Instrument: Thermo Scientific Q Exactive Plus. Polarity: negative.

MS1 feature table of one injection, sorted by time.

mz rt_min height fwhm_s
284.1255 2.07 4.5e5 12
216.0880 2.07 1.2e5 7
237.0884 2.11 1.6e5 7
126.9973 2.11 1.5e5 10
619.2457 2.13 4.0e5 22
767.3420 2.13 1.3e5 5
249.0077 2.13 1.2e5 8
206.0460 2.13 9.9e4 52
655.2226 2.15 1.2e5 10
499.2007 2.15 1.1e5 9
733.2390 2.15 9.5e4 11
682.2413 2.16 8.5e5 11
112.9856 2.16 4.7e5 6
135.0123 2.16 8.8e4 6
173.0820 2.17 1.1e6 7
302.1360 2.19 1.0e5 8
131.0350 2.21 3.0e5 10
188.0930 2.22 2.4e5 8
205.0355 2.22 2.3e5 7
135.0453 2.24 2.9e5 8
165.0419 2.27 5.7e5 8
600.1899 2.27 1.4e5 8
537.1942 2.28 7.5e5 7
505.2037 2.28 9.9e4 32
164.0719 2.30 5.0e5 3
215.1403 2.31 3.0e5 7
179.0385 2.37 4.3e5 6
88.0040 2.37 1.1e5 167
197.0457 2.39 9.6e4 7
668.2592 2.39 1.2e5 9
492.1837 2.41 1.8e5 8
224.0566 2.42 2.3e5 6
784.3475 2.43 2.8e5 7
177.0228 2.46 1.0e5 9
112.9856 2.48 5.0e5 14
213.1247 2.48 2.3e5 34
144.0666 2.49 4.9e5 8
357.1305 2.49 9.6e4 9
365.1355 2.49 9.1e4 10
227.9974 2.51 8.3e5 6
190.0181 2.51 1.8e5 9
191.0562 2.53 1.2e5 7
161.0456 2.54 5.9e5 5
251.1403 2.54 5.8e5 7
117.0557 2.54 2.1e5 10
531.1932 2.54 1.3e5 11
577.1986 2.57 1.5e5 10
346.1621 2.57 9.5e4 17
88.9881 2.58 8.7e5 47
270.1098 2.58 1.3e5 10
302.1359 2.58 1.3e5 14
122.0247 2.60 1.9e5 13
622.2716 2.60 1.2e5 18
331.1148 2.60 1.3e5 10
274.0933 2.61 9.6e4 7
161.0457 2.62 8.9e5 4
173.0820 2.62 1.3e5 10
288.0920 2.63 1.0e6 9
277.0598 2.63 6.6e5 8
279.0569 2.63 2.0e5 9
326.0995 2.63 1.8e5 9
125.0355 2.63 1.4e5 13
164.0647 2.63 1.6e5 9
310.0022 2.64 3.5e5 22
161.0456 2.65 1.0e6 3
112.9856 2.65 6.8e5 16
355.0760 2.65 2.9e5 10
318.0099 2.65 1.9e5 21
147.0452 2.66 6.7e5 9
96.9696 2.66 1.9e5 250
739.2515 2.66 9.8e4 12
210.0773 2.67 1.3e5 7
474.0731 2.67 1.2e5 12
165.0691 2.67 1.1e5 9
232.0592 2.68 4.9e5 14
312.0951 2.68 2.3e5 8
193.0176 2.68 2.0e5 6
326.1246 2.68 1.2e5 16
520.1885 2.69 5.2e5 39
429.0754 2.69 4.3e5 11
437.0833 2.69 1.4e5 9
548.1490 2.69 1.4e5 8
308.9944 2.69 1.1e5 23
593.1466 2.69 1.0e5 7
351.0051 2.69 1.0e5 8
375.0905 2.69 9.6e4 5
712.2199 2.69 8.9e4 5
154.0147 2.70 1.5e5 6
218.0129 2.70 1.3e5 6
161.0457 2.70 8.6e5 3
232.0286 2.70 1.1e5 6
192.0338 2.71 9.1e4 7
146.9660 2.72 2.5e5 41
416.1675 2.72 1.4e5 7
540.1686 2.72 1.1e5 12
217.1194 2.74 3.1e5 8
145.0507 2.77 1.1e5 11
406.1831 2.78 1.2e5 12
206.9970 2.79 1.9e5 10
477.1727 2.80 1.3e5 12
267.0737 2.81 1.0e5 12
164.0719 2.86 8.1e5 4
161.0457 2.89 9.8e5 7
198.9365 2.92 4.6e5 107
244.1304 2.92 3.5e5 8
233.0127 2.94 2.2e5 8
258.1461 2.96 1.7e5 8
201.1246 2.99 4.0e5 7
158.0823 3.00 3.5e5 9
303.1022 3.01 9.6e4 9
158.0823 3.03 4.1e5 5
207.9313 3.08 2.5e5 101
131.0350 3.08 7.1e5 8
190.9286 3.08 3.0e5 99
88.9881 3.11 7.1e5 55
146.9387 3.12 2.0e5 94
203.0386 3.15 1.1e5 10
231.1351 3.19 2.1e5 8
497.1449 3.19 1.5e5 11
217.1195 3.21 2.1e5 8
245.1144 3.33 1.1e6 8
227.1039 3.33 1.2e5 8
228.0338 3.36 9.4e4 8
332.0965 3.39 1.2e5 11
286.0909 3.40 9.5e4 10
437.2140 3.40 2.7e5 6
203.0828 3.41 4.0e5 66
296.1140 3.42 1.5e5 31
235.9262 3.43 2.6e5 108
258.1460 3.45 1.1e5 9
288.1566 3.49 9.3e4 11
207.0875 3.51 5.7e5 8
241.8991 3.51 1.1e5 21
214.8802 3.52 1.3e5 21
204.9813 3.57 4.4e5 7
179.0385 3.57 2.8e5 6
781.3211 3.62 9.2e4 23
201.1246 3.63 4.5e5 6
240.0516 3.64 2.5e5 6
147.0663 3.64 1.9e5 8
261.0075 3.65 5.8e5 7
117.0557 3.67 2.6e5 17
216.9813 3.67 1.0e5 6
827.3280 3.68 3.5e5 24
231.1351 3.69 2.3e5 7
346.1620 3.69 1.6e5 6
304.1667 3.75 4.6e5 4
348.1565 3.75 2.0e5 5
253.0832 3.76 4.2e5 67
227.1403 3.77 2.8e5 7
309.1093 3.78 1.2e5 6
227.9974 3.79 9.1e4 6
227.1039 3.82 2.2e5 5
245.1144 3.82 9.6e5 5
619.2454 3.82 1.5e5 11
331.0970 3.86 2.4e5 7
153.0194 3.88 4.0e5 4
273.1094 3.88 3.7e5 5
214.1087 3.90 2.3e5 5
259.1300 3.90 6.1e5 5
667.2564 3.90 9.1e4 15
153.0194 3.91 6.0e5 4
316.1514 3.91 1.2e5 6
277.1194 3.93 6.4e5 7
239.9973 3.93 2.9e5 4
430.1829 3.93 1.7e5 4
165.0305 3.95 1.8e5 4
503.1984 3.96 1.3e5 32
209.0933 3.98 5.2e5 47
218.0129 3.98 1.9e5 4
344.1827 3.98 1.6e5 4
290.1148 4.00 1.4e5 12
1048.4432 4.02 1.0e5 13
184.0616 4.02 2.0e5 6
188.9864 4.03 2.2e5 5
354.1059 4.04 1.6e5 3
229.1559 4.05 3.0e5 5
1047.4397 4.05 2.1e5 13
1001.4322 4.05 1.6e5 12
231.1352 4.06 3.2e5 5
244.1304 4.06 9.7e4 5
253.1196 4.08 6.5e5 5
366.1057 4.08 2.2e5 3
301.1519 4.08 9.4e4 4
272.0237 4.11 1.5e5 4
333.0763 4.11 1.0e5 4
839.3890 4.12 3.0e5 15
373.1729 4.12 2.1e5 24
193.0541 4.12 1.8e5 5
957.4399 4.13 1.4e5 5
902.3883 4.13 1.3e5 16
436.1685 4.13 9.4e4 23
185.0432 4.14 1.5e5 5
202.0334 4.14 8.7e4 5
216.9806 4.15 1.3e5 7
246.9918 4.19 4.0e5 4
145.0507 4.19 2.3e5 5
358.1984 4.19 1.5e5 4
144.0666 4.19 9.8e4 6
161.0819 4.22 5.0e5 4
